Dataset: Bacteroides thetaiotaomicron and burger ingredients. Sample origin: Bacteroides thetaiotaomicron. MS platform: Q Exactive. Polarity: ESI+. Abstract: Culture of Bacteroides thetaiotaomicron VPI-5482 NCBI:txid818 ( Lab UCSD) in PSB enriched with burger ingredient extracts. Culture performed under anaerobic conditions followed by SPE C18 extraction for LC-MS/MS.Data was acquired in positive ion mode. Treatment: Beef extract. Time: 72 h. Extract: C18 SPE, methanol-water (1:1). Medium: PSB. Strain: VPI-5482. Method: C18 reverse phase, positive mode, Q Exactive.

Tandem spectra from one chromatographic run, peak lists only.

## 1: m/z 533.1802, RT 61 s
MZ: 83.1129 139.9616 161.9441 198.0624 200.0401 253.0685 271.0784 280.0449 285.0947 484.0248
RA: 5 4 4 7 6 12 100 6 11 5

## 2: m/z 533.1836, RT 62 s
MZ: 60.9522 62.9822 198.0623 200.0400 253.0674 254.0515 271.0782 285.0944 378.4332
RA: 4 5 9 6 19 6 100 10 5

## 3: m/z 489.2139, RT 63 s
MZ: 112.0370 160.0486 178.0592 232.0696 241.1311 249.0961 263.1116 285.0930
RA: 22 3 3 4 4 100 12 4
